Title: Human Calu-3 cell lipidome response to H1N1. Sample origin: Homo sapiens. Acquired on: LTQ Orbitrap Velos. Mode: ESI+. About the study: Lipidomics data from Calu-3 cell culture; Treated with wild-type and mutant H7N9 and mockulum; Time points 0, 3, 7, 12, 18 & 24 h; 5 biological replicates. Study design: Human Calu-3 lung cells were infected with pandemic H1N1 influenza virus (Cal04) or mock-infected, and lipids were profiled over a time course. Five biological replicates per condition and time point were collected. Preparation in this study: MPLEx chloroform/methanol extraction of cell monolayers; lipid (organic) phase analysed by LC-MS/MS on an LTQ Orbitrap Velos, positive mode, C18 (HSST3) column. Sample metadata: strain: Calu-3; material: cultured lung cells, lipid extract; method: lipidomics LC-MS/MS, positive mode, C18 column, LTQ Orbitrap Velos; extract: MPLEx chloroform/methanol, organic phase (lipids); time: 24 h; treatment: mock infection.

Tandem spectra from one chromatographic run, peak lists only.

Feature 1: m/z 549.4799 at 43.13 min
mass/charge  norm. int.
-----------------------
    93.0687          58
    95.0843         498
    97.0999         221
   107.0840          64
   109.0997         331
   111.1153         115
   121.0994         217
   123.1151         224
   125.1309          30
   135.1148         222
   137.1304         120
   149.1303         109
   151.1457          43
   153.1250          25
   163.1459          39
   219.2070          99
   237.2177         205
   239.2333         115
   377.3913         140
   395.4017          70
   531.3941          34
   549.4795         999

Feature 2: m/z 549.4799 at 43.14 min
mass/charge  norm. int.
-----------------------
   121.0514          41
   123.0976          54
   135.0775         114
   137.0661          68
   149.0750          66
   211.2341          60
   219.1571         144
   221.2489          49
   237.2301         635
   239.2714         432
   265.2413          94
   293.2844          84
   377.4475          43
   394.4178          93
   475.5764          87
   493.4597          73
   530.4484         131
   531.4109         999
   532.4713          53

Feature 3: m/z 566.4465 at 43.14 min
mass/charge  norm. int.
-----------------------
   104.1058         999
   184.0708         162
   566.4468         429

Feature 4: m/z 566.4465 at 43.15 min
mass/charge  norm. int.
-----------------------
   184.0973         195
   347.1652         154
   372.0760         116
   421.3210          59
   425.5012          59
   463.1546         114
   474.1725          58
   481.0695          53
   486.5009          54
   489.5167         185
   505.3745         291
   506.3519         227
   507.4739         175
   508.4251         134
   509.2935          78
   510.3013         499
   523.1146          54
   534.6295          74
   544.6495         120
   548.3867         999
   549.4116         746
   550.4301         115

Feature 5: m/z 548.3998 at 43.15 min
mass/charge  norm. int.
-----------------------
   155.0082          79
   376.3882         999
   394.3984         633
   474.3634         183
   530.3887         463
   548.3981         645

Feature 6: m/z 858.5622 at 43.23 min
mass/charge  norm. int.
-----------------------
   183.9981         314
   284.2035         266
   300.1458         214
   484.3351         227
   505.3619         220
   543.3644         271
   598.9232         924
   618.6442         283
   673.7245         517
   675.8502         295
   709.5228         288
   717.4666         311
   755.4773         291
   771.6056         920
   795.6184         246
   798.6871         637
   799.6166         999
   800.5563         266
   802.5216         250
   831.4460         237
   840.5388         652
   841.5220         410

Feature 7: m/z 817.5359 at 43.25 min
mass/charge  norm. int.
-----------------------
   136.1120          72
   153.8197          59
   184.0705         999
   185.0732          95
   194.9993         387
   232.2579          59
   328.3041          62
   371.6807          73
   479.2017          82
   544.4445          73
   599.3765         113
   652.0958          63

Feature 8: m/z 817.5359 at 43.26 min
mass/charge  norm. int.
-----------------------
   381.2234         177
   437.0566         132
   438.2435         123
   456.5313         135
   461.3083         515
   462.2729         278
   463.3624         521
   487.3452         274
   488.3087         116
   492.3630         139
   493.5496         170
   599.4229         774
   640.4514         144
   645.7058         533
   707.7952         119
   743.6199         141
   758.5994         247
   781.4412         352
   785.8857         170
   798.4941         150
   799.6656         999
   800.8499         232

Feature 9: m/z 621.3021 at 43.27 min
mass/charge  norm. int.
-----------------------
   147.1148          52
   159.0780          52
   193.0383          29
   213.1606          44
   215.1396         125
   223.0484         150
   241.1914          19
   243.1705          39
   244.9935          39
   271.2016         228
   279.1104         201
   295.1053          23
   297.1203          17
   321.0242          29
   335.1724         118
   377.0860          62
   397.0542          21
   433.1478         346
   453.1161         146
   509.1775         274
   565.2430          35
   621.3010         999

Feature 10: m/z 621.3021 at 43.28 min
mass/charge  norm. int.
-----------------------
   241.1107          61
   271.2213         148
   279.0143          46
   335.1206         172
   433.1326         256
   453.1074          62
   509.1757         376
   565.2736         999

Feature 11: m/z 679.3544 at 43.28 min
mass/charge  norm. int.
-----------------------
    95.9107          56
    97.0207          58
   114.1109          85
   131.8861          56
   133.0847         134
   134.1700          66
   161.0013          66
   172.1908          61
   184.0703         999
   185.0742         115
   186.0748         128
   209.8770          60
   252.0853          54
   308.0609          63
   309.2730         122
   440.9802          58
   448.4764          63
   479.5422          61
   545.6489          59
   571.4765          70
   646.9152          68

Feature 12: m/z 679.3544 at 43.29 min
mass/charge  norm. int.
-----------------------
   184.0155         254
   185.0201          83
   283.2225          84
   292.1311          75
   311.1569         216
   336.2653          70
   507.5099         127
   509.2184         112
   519.3589          77
   521.5282         155
   545.4377         144
   547.5246          83
   558.5532         109
   571.0567          86
   605.5115         154
   609.1204          95
   619.5793         221
   620.2898          75
   652.5530          76
   661.5182         611
   662.4896         999
   670.0363         263

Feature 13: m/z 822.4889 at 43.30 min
mass/charge  norm. int.
-----------------------
   164.0043          86
   184.0706          34
   219.1712         178
   241.1529          45
   245.1477          33
   270.1794          23
   282.1427          42
   325.1479          83
   327.1636          16
   368.1534         309
   370.1691          40
   382.1686          65
   386.1633         187
   548.2638          18
   586.3165         377
   588.3314          23
   601.3398          58
   604.3271         155
   639.4868          19
   765.4211          32
   766.4294          72
   822.4914         999

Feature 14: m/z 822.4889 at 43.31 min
mass/charge  norm. int.
-----------------------
   325.1795          71
   368.1264         230
   382.1423          83
   386.1307         185
   548.3916          45
   586.3382         999
   588.4261          40
   604.3212         474
   765.4209          49
   766.4514         357
   822.4774         212

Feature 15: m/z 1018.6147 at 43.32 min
mass/charge  norm. int.
-----------------------
   527.1490          23
   694.5116          23
   856.5631         530
   857.5662         198
  1018.6132         999

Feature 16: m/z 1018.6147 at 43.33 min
mass/charge  norm. int.
-----------------------
   856.6343         999
   857.6309         712

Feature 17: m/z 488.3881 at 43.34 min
mass/charge  norm. int.
-----------------------
   109.0997         105
   127.1099         370
   327.2483         999

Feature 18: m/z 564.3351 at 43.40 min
mass/charge  norm. int.
-----------------------
   219.1711         999
   260.1609         310
   346.1713         393

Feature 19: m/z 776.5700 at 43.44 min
mass/charge  norm. int.
-----------------------
   184.0321         999
   512.5228          45
   758.6375         162

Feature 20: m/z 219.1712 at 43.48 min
mass/charge  norm. int.
-----------------------
   121.1383         575
   122.9648         189
   137.1009         226
   145.1611         999
   149.8123         634
   159.1342         599
   163.1129         202
   177.9060         116
   191.1215         326
   202.2001         867
   203.2401         888

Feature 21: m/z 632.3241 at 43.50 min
mass/charge  norm. int.
-----------------------
   313.1204         330
   325.8597         241
   354.3138         310
   362.1630         493
   368.3133         421
   497.1169         248
   521.5303         241
   527.3411         554
   545.3778         520
   547.1651         338
   562.3987         367
   573.4288         356
   574.2343         525
   576.3881         368
   588.1379         513
   589.8632         262
   596.7477         359
   612.0330         268
   613.7891         388
   614.4457         999
   615.4319         351
   627.2037         303

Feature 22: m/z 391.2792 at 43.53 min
mass/charge  norm. int.
-----------------------
   113.0928         282
   148.9942         853
   167.1128         208
   261.2270         215
   279.1303         999
   373.2325          73

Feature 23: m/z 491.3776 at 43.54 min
mass/charge  norm. int.
-----------------------
   286.9779          92
   304.2034          72
   305.3682         125
   375.2203          57
   377.4432         155
   383.0481          75
   392.4617          63
   402.3769          96
   403.1993         146
   409.2828          93
   415.2300          69
   417.3415         222
   428.0323          70
   431.1328         359
   433.2017         109
   435.3441          94
   456.0431         135
   459.2611          74
   473.3733         999
   474.3718         443
   481.9663          87
   482.9175         137

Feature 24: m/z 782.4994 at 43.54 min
mass/charge  norm. int.
-----------------------
   184.0706         145
   219.1712         999
   260.1609         464
   303.1663         217
   346.1713         330

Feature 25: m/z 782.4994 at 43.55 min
mass/charge  norm. int.
-----------------------
   219.1029          46
   260.0819         326
   303.0932          75
   346.1263         390
   564.2869         999
   641.4830          55
   723.4944         145
   764.5901          40

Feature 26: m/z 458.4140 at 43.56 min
mass/charge  norm. int.
-----------------------
   156.1360         164
   174.1463         950
   325.3057         608
   440.4037          54
   458.4139         999

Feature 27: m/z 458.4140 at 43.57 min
mass/charge  norm. int.
-----------------------
   156.1337          49
   174.0738         385
   325.3009         999
   326.3679          61
   440.3633          96

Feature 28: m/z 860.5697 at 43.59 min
mass/charge  norm. int.
-----------------------
   184.0046         114
   476.3910         144
   485.3730         100
   503.7589         187
   521.2252         193
   522.2954         259
   540.5789         122
   577.1194         153
   588.3761         119
   598.4638         101
   599.6128         259
   600.6569         633
   604.3367         174
   675.6112         560
   683.6967         172
   757.6389         103
   773.6107         739
   801.6052         373
   818.0701         135
   842.5774         999
   843.5660         107
   850.9763         110

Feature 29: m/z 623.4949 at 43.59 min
mass/charge  norm. int.
-----------------------
    91.0531         839
    93.0687         578
    95.0843         999
    97.1000         193
   105.0685         579
   107.0841         299
   109.0998         634
   117.0682         569
   119.0839         636
   121.0994         294
   123.1151         299
   129.0680         245
   131.0838         759
   133.0993         346
   143.0835         249
   145.0991         497
   159.1143         235
   173.1301         198
   184.0706         352
   239.2331         184
   313.2692         187
   623.4937         947

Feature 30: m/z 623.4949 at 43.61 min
mass/charge  norm. int.
-----------------------
   143.0922         115
   145.0558         106
   159.1811         127
   183.1137         122
   195.1139          91
   197.1073          86
   201.1139         152
   221.1997          82
   223.1460         101
   225.1762         100
   227.0930          98
   267.1879          91
   297.3574         117
   311.2376         134
   313.2800         999
   337.3231         291
   339.3279         135
   367.3145         230
   511.2328         109
   549.5513         121
   567.2560         367
   605.6141         179

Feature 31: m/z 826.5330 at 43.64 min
mass/charge  norm. int.
-----------------------
   183.9893         349
   490.3883         284
   589.4589         149
   590.3813         122
   606.4169         609
   607.2162         124
   632.4927         292
   641.5665         368
   643.7010         126
   646.5270         563
   739.5795         137
   741.6458         128
   752.4762         107
   756.4282         174
   766.7196         105
   767.6871         536
   770.1901         159
   790.6453         121
   807.7103         116
   808.6703         999
   818.0569         129
   826.5450         874

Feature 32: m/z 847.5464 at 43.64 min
mass/charge  norm. int.
-----------------------
    97.0642         103
   184.0713         237
   205.1558         230
   219.1711         999
   234.8416          54
   280.9702         106
   298.9887         340
   311.2551         112
   313.2684         109
   317.0785          56
   334.1759          89
   420.1318          50
   478.8781          55
   517.1923          58
   549.4824         169
   552.3369         151
   609.2219          77
   664.4904          76
   678.3359          65
   703.4072         152
   724.9313          56
   788.4568          55

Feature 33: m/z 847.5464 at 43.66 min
mass/charge  norm. int.
-----------------------
   298.9360         610
   313.3220          98
   429.1631         132
   479.3004          59
   517.1175         174
   519.0933          67
   552.3412         637
   587.4564          94
   591.2267         150
   606.6426          58
   607.9805          63
   609.3478         114
   611.4123         218
   703.5500         210
   742.4479         151
   770.5477         999
   771.4249          81
   788.5527         165
   812.5457          90
   817.6975          57
   829.6158         180
   830.4376         104

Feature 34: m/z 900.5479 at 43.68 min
mass/charge  norm. int.
-----------------------
   438.4716         287
   464.1997         309
   506.2096         196
   548.2835         238
   561.4609         293
   606.6985         230
   640.5682         974
   647.4254         253
   715.7267         245
   736.6687         256
   738.4025         356
   771.8677         297
   796.4875         227
   813.5181         747
   815.5413         808
   840.6130         314
   842.5826         456
   855.5364         255
   873.6982         228
   878.1108         444
   882.0710         320
   882.8677         999

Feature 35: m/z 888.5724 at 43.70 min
mass/charge  norm. int.
-----------------------
   534.4081          83
   563.4205          68
   577.2885          83
   606.2828          94
   627.6433          65
   652.3359         220
   656.1642         101
   658.6431          72
   674.3970          70
   681.6675         107
   726.8881         115
   801.6970         592
   811.8696         108
   814.2008          85
   828.5354          91
   831.4886         104
   832.4905         224
   859.0253          89
   870.4905         327
   871.4137         364
   879.7878         149
   888.5664         999

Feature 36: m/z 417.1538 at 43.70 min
mass/charge  norm. int.
-----------------------
    91.0530          67
   117.0084          82
   133.0993          37
   147.0184         182
   147.1146         908
   159.0182          61
   159.0778          62
   161.1301          91
   165.0285         150
   189.1610          48
   210.9885          74
   215.1396         118
   223.0483         156
   228.9989         806
   241.0588          37
   279.1100          77
   305.0291         119
   361.0910         219
   417.1527         999

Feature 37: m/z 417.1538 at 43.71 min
mass/charge  norm. int.
-----------------------
   147.0286          48
   215.0885         171
   223.0675         155
   229.0117         147
   271.2112          43
   279.0820         504
   304.9974         254
   335.1305         453
   361.0986         999
   399.3524          84

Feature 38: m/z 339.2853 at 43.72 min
mass/charge  norm. int.
-----------------------
    93.0687          27
    95.0843         158
    97.0636          24
    97.1000         141
   107.0841          50
   109.0997         120
   111.0790          23
   111.1154          77
   121.0995         120
   123.1152          51
   125.0941          22
   125.1306          19
   135.1149         123
   137.1306          20
   139.1098          27
   149.1303          68
   153.1247          20
   163.1456          37
   177.1613          19
   247.2384          44
   265.2487          56
   339.2845         999

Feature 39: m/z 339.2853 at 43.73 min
mass/charge  norm. int.
-----------------------
    97.1092          81
   109.1340          97
   111.1422          60
   121.0717         157
   125.1324          47
   135.1455         224
   139.0112          72
   149.0459          98
   151.1145          50
   153.1694          53
   163.1988         124
   165.1257          49
   167.1706          51
   177.2095          71
   195.1310          51
   247.1612         370
   265.2123         797
   267.1632         147
   303.2658         251
   304.2376         105
   321.3443         999
   322.3580         185

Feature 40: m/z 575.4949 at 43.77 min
mass/charge  norm. int.
-----------------------
    93.0688         103
    95.0843         530
    97.0999         272
   107.0841         118
   109.0997         362
   111.0789          43
   111.1153         158
   113.0946          35
   121.0995         426
   123.1152         205
   135.1149         413
   137.1306         131
   149.1302         201
   151.1458          65
   153.1256          38
   163.1458          93
   177.1609          35
   219.2074         110
   237.2179         261
   247.2384          79
   265.2487         214
   575.4953         999

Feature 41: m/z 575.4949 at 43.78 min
mass/charge  norm. int.
-----------------------
   123.1073          82
   135.1349         225
   149.1946         131
   151.1736          82
   163.1750          75
   205.2141          64
   219.2303         159
   237.2100         863
   238.2430          88
   247.1982         135
   265.2341         999
   293.3257         185
   303.2960          82
   313.3587          64
   321.3654         441
   339.2634          61
   501.4774         390
   515.3928          65
   540.6353          65
   557.3527         268
   558.4471          66
   559.4891          61

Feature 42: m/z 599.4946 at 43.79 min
mass/charge  norm. int.
-----------------------
    91.0532         158
    93.0687         376
    95.0844         725
    97.0999         180
   105.0682         145
   107.0842         351
   109.0997         543
   119.0839         243
   121.0995         567
   123.1152         246
   131.0839         131
   133.0993         267
   135.1149         404
   137.1307         122
   147.1145         163
   149.1304         181
   161.1303         130
   265.2494         119
   311.2537         138
   313.2691         783
   339.2840         180
   599.4938         999

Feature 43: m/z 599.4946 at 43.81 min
mass/charge  norm. int.
-----------------------
   265.1700          45
   269.2481          48
   311.2740         152
   313.2516         999
   317.3220          94
   337.3665          83
   339.2524         351
   343.3109          48
   525.4762          66
   543.2544          59
   581.4262         128
   591.0458          46

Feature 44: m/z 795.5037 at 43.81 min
mass/charge  norm. int.
-----------------------
   120.9644         639
   184.0705         132
   194.9998         107
   337.2689         938
   339.2843         999
   359.2503         245
   361.2658         124
   457.2260         632
   459.2414         593

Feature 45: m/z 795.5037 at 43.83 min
mass/charge  norm. int.
-----------------------
   337.3287          45
   339.3459          57
   359.3131          51
   457.2136         999
   459.2472         928
   777.5074         131

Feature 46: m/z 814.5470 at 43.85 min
mass/charge  norm. int.
-----------------------
   184.0715         451
   446.2916         238
   472.9740         207
   475.2213         361
   533.4240         291
   554.2366         229
   581.0374         265
   593.5485         291
   596.5002         298
   607.4764         293
   628.6976         279
   629.7126         999
   741.4709         235
   752.6434         201
   755.5903         870
   757.4578         199
   758.5471         664
   796.4778         583
   797.2227         277
   800.0807         208
   805.2776         610
   808.5743         497

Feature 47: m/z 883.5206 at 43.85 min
mass/charge  norm. int.
-----------------------
    95.0844          61
   101.8748          54
   148.8379          60
   184.0702         653
   226.8286          72
   231.8165          75
   269.2218         122
   283.0142         999
   284.0176         255
   285.0212         176
   293.2237         233
   311.2325         494
   313.2689         748
   330.9544          72
   355.2598          57
   367.2560         628
   396.1205          63
   461.4193          58
   623.4925         942
   641.5074         134
   722.8894          57
   725.9804          56

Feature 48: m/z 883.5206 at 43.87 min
mass/charge  norm. int.
-----------------------
   313.3114          45
   367.3041          79
   545.2759          44
   622.7903          61
   623.6056         999
   798.1405          42
   798.7417          61
   865.5756          61
   883.5323         321

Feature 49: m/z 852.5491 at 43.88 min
mass/charge  norm. int.
-----------------------
   140.1177          56
   184.0704         999
   198.8183          54
   219.1717         106
   241.1505          49
   384.1463         162
   416.1733         272
   449.5002          50
   519.1879          47
   546.2440          64
   574.3126         116
   578.2792          61
   602.3140         175
   634.3364         536
   710.3687          75
   738.3619          80
   740.3640          83
   764.4171         171
   792.4789         414
   795.4323         160
   796.4431         239
   843.9534          51

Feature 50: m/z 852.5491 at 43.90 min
mass/charge  norm. int.
-----------------------
   184.0027          85
   268.9996          74
   286.9116         460
   384.3232          80
   434.1502          62
   435.2004          82
   588.3032          79
   597.3353          76
   602.3655         365
   634.3105         999
   635.0189          93
   724.5675          60
   740.4044          58
   764.5223         374
   765.5140         120
   780.4852         106
   792.5618         897
   793.6390         176
   795.7754         368
   796.6107         541
   834.6591         154
   835.5490          75

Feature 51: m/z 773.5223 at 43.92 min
mass/charge  norm. int.
-----------------------
   183.9639         873
   337.1797         168
   369.7808          84
   444.1830         103
   490.2193         142
   496.4390          77
   569.3651         129
   589.6882         175
   593.7086         102
   651.4434          67
   664.7041          89
   675.7828          79
   699.3905         103
   711.8219         161
   713.5482         112
   714.6090         626
   727.5166         108
   729.4802         127
   731.5454          89
   737.5796          67
   755.6151         999
   757.5347          85

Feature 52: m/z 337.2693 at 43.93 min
mass/charge  norm. int.
-----------------------
    95.0551         191
   109.1428         202
   111.1320          69
   119.0924          61
   121.0909         127
   133.1450         119
   135.0543         161
   137.0542         129
   147.1150         135
   149.1638         174
   151.1033         170
   153.1935          77
   161.1617         119
   163.1270         199
   175.1062         237
   177.1820          91
   179.1010         102
   189.1605         128
   207.2438          55
   245.1998         435
   263.2398         999
   319.2878         430

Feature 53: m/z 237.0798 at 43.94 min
mass/charge  norm. int.
-----------------------
   116.9665         793
   134.9767         103
   195.0332         999
   237.0795          65

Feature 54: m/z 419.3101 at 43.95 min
mass/charge  norm. int.
-----------------------
    95.0844          42
   117.0680          87
   123.1157          43
   149.0212         999
   153.0526         282

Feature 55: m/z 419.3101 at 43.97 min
mass/charge  norm. int.
-----------------------
    85.0833          92
   127.0975         434
   148.9426         177
   247.0658          44
   265.1872         107
   275.0609         999
   293.0584         422
   303.0758          46
   359.1661          47
   401.1681         174
   402.2144         130

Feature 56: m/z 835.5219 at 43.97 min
mass/charge  norm. int.
-----------------------
   134.9257          47
   146.9810          46
   166.0935          45
   179.9180          52
   184.0704         999
   185.0737          70
   222.0823          52
   267.0567          51
   285.0224          62
   339.2823          55
   343.1611          77
   345.1767          49
   373.9461          47
   475.2076          93
   479.1801         234
   548.9363          52
   549.4580          46
   603.4379          55
   652.5165          57
   652.5660          52
   659.7679          58
   748.4803         380

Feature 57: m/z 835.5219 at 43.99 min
mass/charge  norm. int.
-----------------------
   475.3010         427
   479.2701         580
   482.1168         224
   497.1988         691
   499.0572         419
   539.7137         127
   570.5383         144
   606.8245         204
   636.4374         131
   671.4611         150
   685.5026         119
   731.5166         217
   743.6261         201
   747.5442         305
   748.6003         887
   752.1342         142
   761.5588         344
   774.7341         142
   776.5726         999
   807.6018         167
   817.4432         611
   818.4635         189

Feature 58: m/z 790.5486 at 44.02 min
mass/charge  norm. int.
-----------------------
   183.9879         799
   354.3689         305
   370.1701         180
   371.1210         176
   411.7803          92
   428.2380         178
   435.2015         186
   461.2616          92
   463.2905         228
   489.1896         207
   507.6595         122
   572.3302         327
   590.9866         128
   605.6749         999
   607.4846         143
   683.3108          90
   700.8550         109
   730.4197         158
   731.5468         282
   746.7787         164
   772.7584         752
   773.8237         124

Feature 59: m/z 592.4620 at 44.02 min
mass/charge  norm. int.
-----------------------
   104.1057         999
   184.0707         200
   592.4611         315

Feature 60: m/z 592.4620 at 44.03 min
mass/charge  norm. int.
-----------------------
   184.0180         189
   322.2667          45
   336.3198          47
   391.4445          80
   398.4150          87
   399.0753         124
   505.5037          88
   515.4824         261
   516.5121          79
   520.6160          51
   522.0735         128
   531.2073         171
   532.5120         114
   533.4673         391
   534.4171         186
   547.3869          80
   549.4473          57
   557.1346         125
   573.5617         291
   574.4698         999
   575.4588         679
   584.0439         413

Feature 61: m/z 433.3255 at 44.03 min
mass/charge  norm. int.
-----------------------
    98.9830         999
   149.0213         258
   208.9501         126
   210.9470         179

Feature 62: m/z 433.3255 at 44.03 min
mass/charge  norm. int.
-----------------------
    85.1063          55
   127.0512         169
   141.0913         177
   149.0523          59
   209.0230          76
   210.9502          92
   275.0709         363
   289.1236         396
   293.1446          81
   307.1972          78
   318.9824          99
   320.8797         999
   322.9011         756
   415.2960          42

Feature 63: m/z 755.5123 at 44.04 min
mass/charge  norm. int.
-----------------------
    95.0843         200
    97.0999          69
    98.9829         126
   107.0847          61
   109.0998         172
   121.0995          69
   123.1153         108
   135.1152         102
   149.1306          71
   155.0083         981
   184.0708         459
   185.0742          65
   245.2242          82
   263.2334         110
   265.2489          98
   337.2690         999
   339.2839         360
   401.3712          57
   509.4669          84
   527.4744         363
   601.5115         110
   681.4765         150
